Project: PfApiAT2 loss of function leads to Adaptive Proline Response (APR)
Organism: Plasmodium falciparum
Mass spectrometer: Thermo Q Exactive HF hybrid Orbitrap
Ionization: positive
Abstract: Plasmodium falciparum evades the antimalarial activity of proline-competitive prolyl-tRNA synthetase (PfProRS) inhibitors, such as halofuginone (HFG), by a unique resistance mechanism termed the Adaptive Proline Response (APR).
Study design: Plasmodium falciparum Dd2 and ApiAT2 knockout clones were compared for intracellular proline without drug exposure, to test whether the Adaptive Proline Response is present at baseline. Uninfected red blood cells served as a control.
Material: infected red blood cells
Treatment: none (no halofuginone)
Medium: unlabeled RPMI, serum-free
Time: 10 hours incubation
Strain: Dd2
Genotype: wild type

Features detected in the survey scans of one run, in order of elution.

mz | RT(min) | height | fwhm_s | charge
564.534 | 1.91 | 4.4e5 | 2 | 1
546.524 | 1.91 | 3.6e5 | 2 | 1
548.540 | 1.91 | 3.3e5 | 2 | 1
274.164 | 1.91 | 2.5e5 | 4 | -
269.128 | 1.92 | 1.9e6 | 7 | -
568.566 | 1.92 | 1.1e6 | 2 | 1
123.081 | 1.92 | 9.4e5 | 8 | -
560.500 | 1.92 | 7.3e5 | 3 | 1
518.493 | 1.92 | 6.2e5 | 3 | 1
368.388 | 1.92 | 3.0e5 | 2 | -
556.441 | 1.92 | 2.7e5 | 2 | 1
399.250 | 1.92 | 1.2e6 | 3 | 1
536.504 | 1.92 | 5.7e5 | 3 | 1
120.056 | 1.93 | 1.6e6 | 1 | -
289.273 | 1.93 | 3.9e5 | 4 | -
500.179 | 1.93 | 3.8e5 | 3 | 1
239.127 | 1.93 | 2.5e5 | 3 | -
540.536 | 1.94 | 1.1e6 | 3 | 1
375.155 | 1.94 | 2.9e5 | 4 | -
703.706 | 1.94 | 5.5e5 | 2 | 1
164.107 | 1.94 | 2.5e5 | 3 | -
275.258 | 1.94 | 8.8e5 | 3 | 1
492.477 | 1.94 | 5.8e5 | 3 | 1
489.234 | 1.94 | 4.2e5 | 6 | 1
270.131 | 1.94 | 3.7e5 | 7 | -
506.493 | 1.94 | 3.1e5 | 3 | -
254.211 | 1.95 | 7.5e5 | 4 | -
84.584 | 1.95 | 7.0e5 | 3 | -
625.264 | 1.95 | 6.2e5 | 6 | 1
509.279 | 1.95 | 5.6e5 | 3 | 1
510.488 | 1.95 | 5.4e5 | 2 | 1
256.227 | 1.95 | 5.0e5 | 4 | -
339.323 | 1.95 | 4.8e5 | 3 | -
237.185 | 1.95 | 4.0e5 | 7 | -
75.073 | 1.95 | 3.0e5 | 3 | -
352.356 | 1.95 | 3.0e5 | 2 | -
75.074 | 1.95 | 8.4e5 | 3 | -
724.526 | 1.95 | 6.0e5 | 2 | 1
75.185 | 1.95 | 3.5e5 | 3 | -
408.308 | 1.96 | 1.6e6 | 3 | 1
245.174 | 1.96 | 6.6e5 | 4 | 1
299.138 | 1.96 | 4.5e5 | 7 | -
339.366 | 1.96 | 4.0e5 | 3 | -
221.175 | 1.96 | 4.0e5 | 3 | -
266.172 | 1.96 | 3.0e5 | 3 | -
242.175 | 1.96 | 2.5e5 | 4 | -
191.143 | 1.97 | 1.2e6 | 3 | -
211.169 | 1.97 | 1.1e6 | 4 | -
193.159 | 1.97 | 9.7e5 | 4 | 1
181.158 | 1.97 | 6.4e5 | 3 | -
250.177 | 1.97 | 6.1e5 | 3 | -
175.148 | 1.97 | 6.0e5 | 4 | -
673.659 | 1.97 | 6.0e5 | 3 | 1
272.222 | 1.97 | 4.2e5 | 6 | -
356.279 | 1.97 | 2.6e5 | 4 | -
149.132 | 1.97 | 2.6e5 | 5 | -
723.659 | 1.97 | 2.5e5 | 3 | -
173.132 | 1.97 | 1.1e6 | 3 | 1
170.154 | 1.97 | 4.0e5 | 5 | -
358.308 | 1.97 | 3.1e5 | 3 | -
163.148 | 1.98 | 5.6e5 | 4 | -
376.296 | 1.98 | 4.2e5 | 2 | -
227.164 | 1.98 | 3.9e5 | 5 | -
290.159 | 1.98 | 3.0e5 | 6 | -
387.180 | 1.98 | 1.3e6 | 3 | 1
266.211 | 1.98 | 3.3e5 | 3 | -
409.161 | 1.98 | 2.5e5 | 3 | -
247.226 | 1.98 | 7.0e5 | 3 | 1
647.644 | 1.98 | 6.8e5 | 3 | 1
404.206 | 1.98 | 4.0e5 | 3 | 1
238.216 | 1.98 | 3.7e5 | 3 | -
324.325 | 1.98 | 3.2e5 | 3 | -
312.325 | 1.99 | 9.4e5 | 3 | 1
367.335 | 1.99 | 5.3e5 | 3 | 1
325.118 | 1.99 | 4.5e5 | 6 | -
542.249 | 1.99 | 4.3e5 | 3 | 1
297.253 | 1.99 | 3.8e5 | 2 | -
265.003 | 2.00 | 8.0e5 | 8 | -
308.294 | 2.00 | 4.5e5 | 3 | -
125.090 | 2.00 | 3.9e5 | 66 | -
114.092 | 2.00 | 3.8e5 | 16 | -
99.044 | 2.00 | 3.4e5 | 14 | -
233.211 | 2.00 | 2.8e5 | 2 | -
271.107 | 2.00 | 2.4e5 | 2 | -
192.138 | 2.00 | 1.1e6 | 2 | 1
284.294 | 2.00 | 4.6e5 | 3 | 1
282.279 | 2.01 | 7.2e5 | 3 | 1
347.315 | 2.01 | 3.1e5 | 3 | -
364.341 | 2.01 | 3.0e5 | 2 | -
376.318 | 2.01 | 1.3e6 | 3 | 1
191.164 | 2.02 | 2.9e5 | 2 | -
374.302 | 2.02 | 1.3e6 | 3 | 1
212.201 | 2.02 | 1.1e6 | 3 | 1
256.117 | 2.02 | 8.7e5 | 4 | 1
345.245 | 2.02 | 8.5e5 | 3 | 1
224.091 | 2.02 | 7.8e5 | 3 | -
333.299 | 2.02 | 5.5e5 | 3 | -
327.264 | 2.02 | 5.0e5 | 3 | -
595.255 | 2.02 | 4.7e5 | 3 | 1
350.326 | 2.02 | 4.3e5 | 4 | -
395.363 | 2.02 | 3.8e5 | 2 | 1
336.201 | 2.02 | 3.6e5 | 3 | -
532.355 | 2.02 | 3.0e5 | 3 | -
359.159 | 2.02 | 2.9e5 | 3 | -
152.070 | 2.02 | 2.9e5 | 6 | -
127.112 | 2.03 | 3.5e5 | 4 | -
287.139 | 2.03 | 2.7e5 | 4 | -
249.206 | 2.03 | 1.5e6 | 2 | 1
228.232 | 2.03 | 7.5e5 | 3 | 1
627.244 | 2.03 | 6.6e5 | 6 | 1
496.244 | 2.03 | 2.6e5 | 2 | -
184.097 | 2.03 | 2.5e5 | 3 | -
319.284 | 2.04 | 1.7e6 | 2 | 1
256.263 | 2.04 | 7.6e5 | 2 | 1
113.060 | 2.04 | 4.0e5 | 6 | -
151.096 | 2.04 | 3.3e5 | 6 | -
173.153 | 2.04 | 3.1e5 | 2 | -
171.101 | 2.04 | 2.9e5 | 8 | -
537.535 | 2.04 | 2.7e5 | 2 | 1
171.138 | 2.04 | 2.7e5 | 5 | -
335.294 | 2.04 | 2.7e5 | 2 | -
278.247 | 2.04 | 2.6e5 | 4 | -
307.247 | 2.04 | 8.9e5 | 2 | 1
169.086 | 2.04 | 7.7e5 | 6 | -
414.320 | 2.04 | 4.4e5 | 2 | 1
285.123 | 2.04 | 2.9e5 | 8 | -
495.991 | 2.04 | 2.7e5 | 2 | -
324.274 | 2.04 | 2.5e5 | 2 | -
393.165 | 2.04 | 2.4e5 | 3 | -
188.128 | 2.04 | 2.4e5 | 2 | -
400.305 | 2.05 | 9.2e5 | 2 | 1
291.252 | 2.05 | 8.1e5 | 2 | 1
383.279 | 2.05 | 2.7e5 | 2 | -
223.133 | 2.05 | 2.4e5 | 7 | -
366.300 | 2.06 | 1.0e6 | 3 | 1
324.289 | 2.06 | 9.0e5 | 3 | 1
166.086 | 2.06 | 8.9e5 | 2 | -
141.091 | 2.06 | 7.4e5 | 6 | -
382.315 | 2.06 | 6.9e5 | 2 | -
153.091 | 2.06 | 6.4e5 | 7 | -
233.174 | 2.06 | 5.7e5 | 2 | -
319.299 | 2.06 | 5.4e5 | 7 | -
277.237 | 2.06 | 4.9e5 | 2 | -
279.180 | 2.06 | 4.4e5 | 2 | -
225.148 | 2.06 | 4.4e5 | 4 | -
125.096 | 2.06 | 3.9e5 | 5 | -
394.352 | 2.06 | 3.9e5 | 2 | -
308.279 | 2.06 | 3.8e5 | 2 | -
179.106 | 2.06 | 3.6e5 | 7 | -
371.123 | 2.06 | 3.6e5 | 3 | -
165.091 | 2.06 | 3.6e5 | 6 | -
127.075 | 2.06 | 3.5e5 | 7 | -
195.138 | 2.06 | 3.4e5 | 7 | -
235.190 | 2.06 | 3.3e5 | 2 | -
197.117 | 2.06 | 3.3e5 | 6 | -
109.065 | 2.06 | 3.1e5 | 6 | -
225.185 | 2.06 | 3.1e5 | 6 | -
365.289 | 2.06 | 2.5e5 | 2 | -
178.086 | 2.06 | 2.5e5 | 3 | -
253.143 | 2.06 | 2.4e5 | 7 | -
213.112 | 2.06 | 2.4e5 | 7 | -
370.331 | 2.06 | 1.8e6 | 2 | 1
254.211 | 2.06 | 1.6e6 | 2 | 1
179.143 | 2.06 | 1.6e6 | 2 | 1
109.101 | 2.06 | 1.5e6 | 3 | -
183.078 | 2.06 | 1.4e6 | 2 | -
350.305 | 2.06 | 1.4e6 | 2 | 1
293.195 | 2.06 | 1.3e6 | 2 | -
155.106 | 2.06 | 1.2e6 | 3 | -
444.331 | 2.06 | 1.2e6 | 2 | 1
101.060 | 2.06 | 1.2e6 | 2 | -
368.315 | 2.06 | 1.2e6 | 4 | 1
95.086 | 2.06 | 1.2e6 | 2 | -
268.227 | 2.06 | 1.2e6 | 2 | 1
645.291 | 2.06 | 1.1e6 | 2 | 1
183.101 | 2.06 | 1.1e6 | 3 | -
372.346 | 2.06 | 1.1e6 | 2 | -
361.139 | 2.06 | 9.4e5 | 2 | 1
375.154 | 2.06 | 9.3e5 | 2 | 1
240.195 | 2.06 | 9.2e5 | 2 | -
291.216 | 2.06 | 9.2e5 | 2 | -
250.177 | 2.06 | 8.8e5 | 2 | -
296.258 | 2.06 | 8.8e5 | 2 | -
251.164 | 2.06 | 8.2e5 | 3 | -
167.106 | 2.06 | 8.2e5 | 6 | -
380.336 | 2.06 | 8.0e5 | 2 | -
121.101 | 2.06 | 7.8e5 | 3 | -
200.201 | 2.06 | 7.1e5 | 2 | -
97.065 | 2.06 | 7.0e5 | 6 | -
347.159 | 2.06 | 6.8e5 | 2 | -
348.289 | 2.06 | 6.6e5 | 3 | 1
229.180 | 2.06 | 6.5e5 | 2 | -
137.096 | 2.06 | 6.5e5 | 6 | -
235.154 | 2.06 | 6.4e5 | 2 | -
357.069 | 2.06 | 6.4e5 | 3 | -
267.159 | 2.06 | 6.3e5 | 6 | -
440.357 | 2.06 | 6.0e5 | 2 | -
345.144 | 2.06 | 5.9e5 | 4 | -
329.149 | 2.06 | 5.7e5 | 2 | -
119.086 | 2.06 | 5.6e5 | 3 | -
581.238 | 2.06 | 5.4e5 | 2 | 1
172.169 | 2.06 | 5.3e5 | 2 | -
438.378 | 2.06 | 5.3e5 | 2 | -
363.310 | 2.06 | 5.2e5 | 2 | -
133.101 | 2.06 | 5.0e5 | 2 | -
298.273 | 2.06 | 4.9e5 | 3 | -
139.075 | 2.06 | 4.9e5 | 6 | -
239.200 | 2.06 | 4.8e5 | 2 | -
85.065 | 2.06 | 4.8e5 | 2 | -
169.122 | 2.06 | 4.7e5 | 2 | -
183.138 | 2.06 | 4.7e5 | 2 | -
496.207 | 2.06 | 4.7e5 | 2 | -
673.285 | 2.06 | 4.7e5 | 3 | 1
147.117 | 2.06 | 4.6e5 | 2 | -
81.070 | 2.06 | 4.5e5 | 3 | -
129.091 | 2.06 | 4.4e5 | 2 | -
154.086 | 2.06 | 4.3e5 | 3 | -
450.202 | 2.06 | 4.2e5 | 1 | -
386.326 | 2.06 | 4.2e5 | 2 | -
599.250 | 2.06 | 4.2e5 | 5 | -
89.060 | 2.06 | 4.0e5 | 3 | -
384.310 | 2.06 | 3.9e5 | 2 | -
452.394 | 2.06 | 3.9e5 | 2 | -
155.047 | 2.06 | 3.9e5 | 2 | -
279.093 | 2.06 | 3.8e5 | 2 | -
97.101 | 2.06 | 3.8e5 | 2 | -
258.242 | 2.06 | 3.7e5 | 2 | -
184.170 | 2.06 | 3.6e5 | 2 | -
139.111 | 2.06 | 3.5e5 | 6 | -
331.128 | 2.06 | 3.5e5 | 2 | -
283.107 | 2.06 | 3.3e5 | 2 | -
149.096 | 2.06 | 3.3e5 | 3 | -
253.179 | 2.06 | 3.2e5 | 7 | -
83.086 | 2.06 | 3.1e5 | 2 | -
223.169 | 2.06 | 3.1e5 | 4 | -
239.211 | 2.06 | 3.0e5 | 2 | -
221.190 | 2.06 | 3.0e5 | 2 | -
458.347 | 2.06 | 3.0e5 | 2 | -
310.222 | 2.06 | 2.9e5 | 2 | -
125.060 | 2.06 | 2.9e5 | 6 | -
642.514 | 2.06 | 2.8e5 | 2 | -
201.112 | 2.06 | 2.8e5 | 5 | -
368.264 | 2.06 | 2.8e5 | 2 | -
408.368 | 2.06 | 2.7e5 | 2 | -
237.148 | 2.06 | 2.7e5 | 7 | -
343.164 | 2.06 | 2.7e5 | 5 | -
276.195 | 2.06 | 2.7e5 | 2 | -
195.088 | 2.06 | 2.6e5 | 2 | -
238.216 | 2.06 | 2.6e5 | 2 | -
335.279 | 2.06 | 2.5e5 | 2 | -
217.162 | 2.06 | 2.5e5 | 1 | -
308.243 | 2.06 | 2.5e5 | 1 | -
251.200 | 2.06 | 2.5e5 | 3 | -
283.117 | 2.06 | 2.4e5 | 3 | -
364.284 | 2.06 | 2.4e5 | 2 | -
546.400 | 2.06 | 2.4e5 | 2 | -
659.269 | 2.06 | 2.4e5 | 2 | -
510.436 | 2.06 | 2.4e5 | 2 | -
554.462 | 2.06 | 2.4e5 | 2 | -
105.070 | 2.06 | 2.4e5 | 3 | -
198.052 | 2.06 | 1.5e6 | 2 | -
613.265 | 2.06 | 1.4e6 | 2 | 1
161.132 | 2.06 | 8.8e5 | 2 | -
424.363 | 2.06 | 7.5e5 | 2 | 1
482.228 | 2.06 | 6.6e5 | 2 | 1
528.234 | 2.06 | 5.9e5 | 2 | 1
280.263 | 2.06 | 5.5e5 | 2 | -
215.164 | 2.06 | 4.8e5 | 2 | -
437.373 | 2.06 | 4.2e5 | 2 | -
294.242 | 2.06 | 4.1e5 | 2 | -
494.192 | 2.06 | 3.9e5 | 4 | -
107.086 | 2.06 | 3.3e5 | 3 | -
391.149 | 2.06 | 3.3e5 | 2 | -
656.529 | 2.06 | 3.1e5 | 2 | -
396.331 | 2.06 | 3.1e5 | 2 | -
230.102 | 2.06 | 2.9e5 | 2 | -
540.446 | 2.06 | 2.8e5 | 2 | -
310.237 | 2.06 | 2.6e5 | 2 | -
612.503 | 2.06 | 2.5e5 | 2 | -
532.384 | 2.07 | 8.3e5 | 2 | 1
598.489 | 2.07 | 4.2e5 | 2 | -
377.045 | 2.07 | 3.5e5 | 3 | -
512.416 | 2.07 | 3.1e5 | 1 | -
502.374 | 2.07 | 3.1e5 | 2 | -
165.164 | 2.07 | 2.5e5 | 2 | -
526.431 | 2.07 | 2.5e5 | 2 | -
584.472 | 2.07 | 2.4e5 | 2 | -
333.144 | 2.07 | 1.9e6 | 2 | 1
197.153 | 2.07 | 1.8e6 | 2 | 1
212.164 | 2.07 | 1.6e6 | 2 | 1
288.253 | 2.07 | 1.6e6 | 2 | 1
488.358 | 2.07 | 1.1e6 | 2 | 1
149.931 | 2.07 | 1.0e6 | 2 | -
194.162 | 2.07 | 1.0e6 | 2 | -
198.149 | 2.07 | 9.3e5 | 2 | -
147.931 | 2.07 | 9.2e5 | 2 | -
232.190 | 2.07 | 7.6e5 | 2 | -
186.149 | 2.07 | 7.4e5 | 2 | -
115.076 | 2.07 | 7.3e5 | 6 | -
258.206 | 2.07 | 6.1e5 | 2 | -
360.060 | 2.07 | 6.0e5 | 1 | -
107.070 | 2.07 | 6.0e5 | 2 | -
188.957 | 2.07 | 5.8e5 | 2 | -
198.076 | 2.07 | 5.7e5 | 2 | -
401.341 | 2.07 | 5.7e5 | 3 | 1
190.957 | 2.07 | 5.4e5 | 2 | -
151.148 | 2.07 | 5.3e5 | 2 | -
272.222 | 2.07 | 5.0e5 | 2 | -
230.175 | 2.07 | 4.8e5 | 2 | -
468.389 | 2.07 | 4.7e5 | 2 | -
245.138 | 2.07 | 4.6e5 | 2 | -
209.117 | 2.07 | 4.6e5 | 4 | -
123.117 | 2.07 | 4.2e5 | 3 | -
210.185 | 2.07 | 4.0e5 | 2 | -
135.117 | 2.07 | 3.7e5 | 3 | -
377.170 | 2.07 | 3.6e5 | 2 | -
482.405 | 2.07 | 3.2e5 | 2 | -
597.488 | 2.07 | 3.1e5 | 2 | -
752.398 | 2.07 | 2.9e5 | 2 | -
496.421 | 2.07 | 2.8e5 | 2 | -
229.193 | 2.07 | 2.7e5 | 2 | -
270.242 | 2.07 | 2.6e5 | 2 | -
265.143 | 2.07 | 2.5e5 | 3 | -
199.169 | 2.07 | 2.5e5 | 2 | -
235.169 | 2.07 | 2.4e5 | 4 | -
314.305 | 2.07 | 2.4e5 | 2 | -
313.273 | 2.08 | 1.7e6 | 3 | 1
300.289 | 2.08 | 1.7e6 | 2 | -
172.133 | 2.08 | 1.3e6 | 3 | -
577.519 | 2.08 | 1.3e6 | 2 | 1
207.159 | 2.08 | 1.2e6 | 8 | 1
599.503 | 2.08 | 1.2e6 | 2 | 1
575.503 | 2.08 | 1.1e6 | 2 | 1
118.065 | 2.08 | 1.0e6 | 10 | -
385.346 | 2.08 | 7.4e5 | 2 | 1
341.304 | 2.08 | 7.4e5 | 3 | -
111.081 | 2.08 | 6.0e5 | 6 | -
625.518 | 2.08 | 5.8e5 | 2 | 1
227.212 | 2.08 | 5.8e5 | 2 | -
212.092 | 2.08 | 5.5e5 | 3 | -
170.117 | 2.08 | 5.4e5 | 3 | -
353.047 | 2.08 | 4.9e5 | 2 | -
370.354 | 2.08 | 4.9e5 | 2 | -
151.112 | 2.08 | 4.4e5 | 3 | -
576.410 | 2.08 | 3.9e5 | 2 | -
573.487 | 2.08 | 3.8e5 | 2 | -
217.107 | 2.08 | 3.8e5 | 10 | -
467.373 | 2.08 | 3.6e5 | 2 | -
229.143 | 2.08 | 3.6e5 | 7 | -
493.388 | 2.08 | 3.4e5 | 2 | -
149.132 | 2.08 | 3.1e5 | 2 | -
73.065 | 2.08 | 3.0e5 | 5 | -
337.273 | 2.08 | 3.0e5 | 3 | -
207.138 | 2.08 | 2.7e5 | 5 | -
285.334 | 2.08 | 2.7e5 | 8 | -
283.153 | 2.08 | 2.7e5 | 7 | -
142.122 | 2.08 | 2.6e5 | 4 | -
788.610 | 2.08 | 2.6e5 | 3 | -
623.502 | 2.08 | 2.6e5 | 2 | -
612.555 | 2.08 | 1.3e6 | 6 | -
230.140 | 2.08 | 7.8e5 | 14 | -
639.574 | 2.08 | 6.5e5 | 6 | -
660.555 | 2.08 | 5.3e5 | 5 | -
700.572 | 2.08 | 4.4e5 | 2 | 1
627.534 | 2.08 | 4.1e5 | 2 | 1
186.212 | 2.08 | 3.5e5 | 1 | -
662.571 | 2.08 | 3.1e5 | 3 | -
160.023 | 2.08 | 2.7e5 | 12 | -
682.561 | 2.08 | 2.5e5 | 2 | -
640.586 | 2.09 | 7.8e5 | 6 | 1
610.539 | 2.09 | 5.2e5 | 5 | 1
334.293 | 2.09 | 4.1e5 | 8 | -
520.508 | 2.09 | 2.9e5 | 2 | -
760.583 | 2.09 | 2.6e5 | 1 | -
728.168 | 2.10 | 5.1e5 | 3 | 1
550.628 | 2.10 | 3.4e5 | 7 | -
214.079 | 2.10 | 2.8e5 | 15 | -
214.100 | 2.10 | 2.5e5 | 13 | -
164.092 | 2.12 | 3.0e5 | 19 | -
462.349 | 2.13 | 2.8e5 | 14 | 1
638.571 | 2.14 | 1.8e6 | 6 | -
636.555 | 2.14 | 1.2e6 | 6 | 1
637.304 | 2.14 | 7.2e5 | 1 | 1
634.539 | 2.14 | 6.8e5 | 6 | 1
74.096 | 2.14 | 6.5e5 | 3 | -
613.558 | 2.14 | 5.3e5 | 6 | 1
654.331 | 2.14 | 4.6e5 | 1 | 1
760.583 | 2.14 | 3.4e5 | 1 | 1
658.539 | 2.14 | 3.0e5 | 2 | 1
661.559 | 2.14 | 2.7e5 | 2 | -
632.523 | 2.14 | 2.6e5 | 2 | -
83.060 | 2.15 | 3.3e5 | 8 | -
147.076 | 2.15 | 2.7e5 | 11 | -
166.097 | 2.16 | 3.4e5 | 17 | -
146.081 | 2.16 | 3.2e5 | 19 | -
444.056 | 2.16 | 2.9e5 | 5 | -
227.033 | 2.16 | 2.8e5 | 10 | -
187.219 | 2.16 | 2.6e5 | 2 | -
284.331 | 2.16 | 1.2e6 | 8 | -
338.049 | 2.16 | 4.6e5 | 6 | -
